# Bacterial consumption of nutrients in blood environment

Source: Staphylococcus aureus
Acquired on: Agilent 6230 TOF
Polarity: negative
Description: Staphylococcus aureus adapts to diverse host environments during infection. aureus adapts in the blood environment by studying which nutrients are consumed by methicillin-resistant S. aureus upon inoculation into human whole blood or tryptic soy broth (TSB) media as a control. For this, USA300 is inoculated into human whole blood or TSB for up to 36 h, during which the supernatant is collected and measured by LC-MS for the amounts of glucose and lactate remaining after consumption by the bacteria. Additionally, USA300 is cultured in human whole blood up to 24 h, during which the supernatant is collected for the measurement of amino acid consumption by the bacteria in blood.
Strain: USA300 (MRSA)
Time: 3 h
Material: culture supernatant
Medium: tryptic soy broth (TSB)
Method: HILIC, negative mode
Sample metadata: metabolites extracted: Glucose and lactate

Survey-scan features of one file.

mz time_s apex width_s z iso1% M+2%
595.272 170 5.5e4 13 1 36 10
112.936 171 3.7e5 38 - - -
982.990 171 7.3e4 137 - - -
237.983 172 6.7e5 110 1 10 10
191.018 172 5.0e5 49 1 7 2
135.970 172 4.0e5 49 1 4 5
292.069 172 1.5e5 12 - - -
256.092 172 1.2e5 20 1 13 -
80.974 178 2.8e6 44 - - -
61.988 178 4.3e5 52 - - -
667.233 178 7.0e4 16 1 31 -
217.044 179 2.1e5 13 1 8 31
569.257 181 7.5e4 18 1 31 -
82.972 182 9.2e5 45 - - -
442.016 183 1.2e5 18 1 15 5
344.040 185 1.3e5 20 1 15 -
136.890 191 2.0e5 39 - - -
411.106 193 7.0e4 12 1 20 -
134.893 194 5.4e5 39 1 12 -
363.106 194 1.8e5 17 1 17 41
217.030 196 1.2e5 14 1 9 -
349.092 197 6.0e4 21 - - -
265.131 198 1.3e5 19 - - -
250.058 198 6.3e4 13 1 16 27
601.215 200 6.2e4 22 1 36 -
537.061 204 6.7e4 19 1 15 7
439.085 209 4.0e5 21 1 15 -
781.200 210 1.3e5 15 1 28 10
580.100 210 5.9e4 18 1 26 -
478.086 212 8.8e4 18 1 18 -
377.085 213 2.6e6 24 1 15 35
719.201 213 5.4e5 15 1 27 39
387.113 213 5.1e5 18 1 16 -
683.224 213 1.9e5 13 1 28 16
751.211 213 6.2e4 14 1 29 13
445.072 213 5.6e4 24 - - -
777.159 213 5.5e4 17 1 27 72
455.100 215 2.2e5 22 - - -
404.103 220 2.8e5 24 1 15 -
381.097 225 7.3e4 24 - - -
523.251 231 1.1e6 21 - - -
524.254 234 3.0e5 21 - - -
545.281 236 1.4e5 10 1 31 9
539.138 240 6.5e4 14 1 25 40
385.138 241 8.5e4 11 - - -
225.059 243 5.7e4 20 - - -
304.089 246 1.1e5 12 - - -
215.031 247 1.1e6 25 1 8 35
277.070 247 4.0e5 12 1 12 34
242.049 247 1.5e5 27 - - -
265.131 250 5.8e5 40 1 16 36
461.216 250 2.9e5 20 1 24 37
364.196 250 1.6e5 42 1 20 -
293.048 250 1.4e5 50 - - -
92.006 250 1.3e5 82 - - -
389.123 250 7.4e4 33 - - -
552.266 250 5.8e4 45 - - -
525.248 251 6.1e5 44 1 30 37
339.096 251 2.8e5 11 1 17 35
229.154 251 1.8e5 42 1 13 -
425.241 251 1.2e5 21 1 28 -
197.998 251 1.0e5 12 1 9 37
410.184 251 9.5e4 40 1 27 -
162.021 252 6.8e4 11 1 9 -
350.183 253 1.8e5 49 1 19 -
372.211 253 7.8e4 51 1 23 -
370.151 253 5.6e4 51 1 26 -
343.147 256 1.1e5 33 - - -
480.151 256 6.3e4 33 1 26 -
489.270 256 6.0e4 37 1 33 -
323.104 257 1.3e5 12 - - -
603.263 259 5.9e4 32 - - -
377.085 262 2.6e6 15 1 15 35
404.104 262 4.4e5 14 1 15 5
455.101 262 3.8e5 14 1 17 5
387.114 262 3.1e5 13 1 16 -
719.200 262 1.9e5 9 1 30 42
601.245 263 1.2e5 16 1 30 -
325.116 264 5.9e4 7 - - -
293.112 267 1.1e5 50 - - -
215.138 267 7.6e4 32 1 13 -
435.235 267 6.6e4 55 - - -
487.303 267 6.0e4 9 - - -
271.084 267 5.5e4 40 - - -
251.115 269 1.6e5 39 1 14 35
553.233 269 1.3e5 40 - - -
329.134 269 6.1e4 15 - - -
295.105 270 1.6e5 53 - - -
380.193 270 1.1e5 52 1 23 -
453.193 270 1.1e5 38 - - -
391.101 272 1.3e6 13 1 16 37
469.116 272 3.3e5 13 1 17 5
418.119 272 2.1e5 13 1 16 20
401.132 273 1.6e5 13 - - -
615.261 273 8.3e4 13 1 32 13
356.135 275 1.3e5 37 - - -
329.129 276 5.6e4 7 - - -
302.069 278 1.5e5 9 - - -
402.124 278 9.1e4 4 1 27 -
336.168 281 4.1e5 34 1 18 -
373.122 281 1.6e5 31 - - -
236.023 281 6.1e4 7 - - -
91.003 284 4.8e6 82 - - -
239.096 284 9.3e4 16 - - -
681.176 284 7.4e4 12 1 30 -
362.100 285 2.7e5 14 1 18 34
440.119 285 5.5e4 14 1 24 -
378.193 286 7.4e4 18 - - -
203.081 289 5.6e4 4 - - -
326.125 290 1.4e5 23 - - -
259.128 291 4.0e6 32 1 14 -
313.128 291 8.1e4 4 - - -
457.263 291 6.4e4 32 - - -
322.153 292 2.9e6 12 1 16 33
286.176 292 9.9e5 7 1 16 2
425.272 292 5.0e5 7 1 25 5
201.123 292 4.0e5 7 - - -
237.098 292 3.4e5 32 1 13 -
376.198 292 2.8e5 22 1 23 -
461.242 292 2.0e5 20 1 25 -
340.222 292 1.9e5 6 1 21 -
349.171 292 1.8e5 20 - - -
448.228 292 1.8e5 7 1 29 8
445.221 292 1.6e5 20 1 26 33
300.190 292 1.4e5 6 1 19 -
380.198 292 1.4e5 5 - - -
164.070 292 1.4e5 6 1 12 -
338.165 292 1.4e5 34 1 18 -
243.169 292 1.4e5 6 1 15 -
315.116 292 1.3e5 20 - - -
409.242 292 1.2e5 13 - - -
485.260 292 1.1e5 9 1 33 -
394.165 292 9.6e4 43 - - -
354.129 292 9.3e4 31 - - -
414.181 292 9.2e4 37 - - -
488.298 292 8.4e4 12 - - -
454.212 292 8.1e4 29 - - -
269.108 292 8.0e4 25 - - -
200.047 292 7.8e4 6 - - -
263.996 292 6.9e4 6 - - -
712.456 292 6.6e4 13 1 42 -
328.184 292 6.6e4 4 - - -
627.405 292 6.5e4 15 1 36 -
342.237 292 6.2e4 6 - - -
257.067 292 6.2e4 30 - - -
582.272 292 6.0e4 21 1 37 44
202.122 292 5.7e4 13 - - -
400.168 293 4.5e5 18 1 22 -
378.210 293 2.4e5 4 - - -
422.178 293 1.7e5 6 - - -
539.265 293 1.4e5 9 1 31 26
279.145 293 1.4e5 6 - - -
573.359 293 1.3e5 17 - - -
263.118 293 1.1e5 4 - - -
357.159 293 7.2e4 6 - - -
345.126 293 6.9e4 24 - - -
301.100 294 8.1e4 10 - - -
268.103 294 6.4e4 6 - - -
299.111 296 6.5e4 6 - - -
579.321 296 5.6e4 12 - - -
545.281 297 1.5e5 4 - - -
429.236 297 1.5e5 7 - - -
261.130 297 1.2e5 16 - - -
471.280 297 1.2e5 4 - - -
546.308 297 1.1e5 20 1 28 41
406.195 297 8.8e4 4 - - -
297.103 297 7.9e4 14 - - -
396.167 297 7.2e4 8 1 31 -
552.281 297 6.5e4 14 - - -
408.185 297 5.5e4 11 - - -
343.146 298 3.0e5 6 - - -
344.183 298 2.7e5 19 - - -
364.194 298 2.6e5 4 - - -
459.316 298 2.4e5 5 1 27 -
431.282 298 1.1e5 5 1 15 -
328.217 298 7.2e4 5 - - -
410.185 298 6.7e4 10 1 27 -
776.454 298 5.8e4 6 1 45 -
345.180 298 5.8e4 21 - - -
265.130 299 9.7e5 5 - - -
229.154 299 9.4e5 5 1 14 -
525.247 299 5.1e5 6 1 31 38
134.865 299 2.7e5 6 - - -
132.866 299 2.5e5 6 - - -
489.266 299 2.2e5 4 - - -
516.338 299 2.0e5 5 1 29 -
315.113 299 1.0e5 8 - - -
136.862 299 9.1e4 6 - - -
370.151 299 6.2e4 8 - - -
603.264 299 5.6e4 8 - - -
372.212 300 1.4e5 8 - - -
277.087 300 1.3e5 19 - - -
328.044 301 2.4e5 7 - - -
352.165 301 1.6e5 16 1 19 -
263.114 301 1.4e5 6 - - -
532.298 301 1.2e5 19 1 28 -
380.186 301 9.9e4 7 - - -
574.167 301 9.0e4 6 1 28 -
615.230 301 8.2e4 7 1 31 -
287.079 301 5.5e4 17 - - -
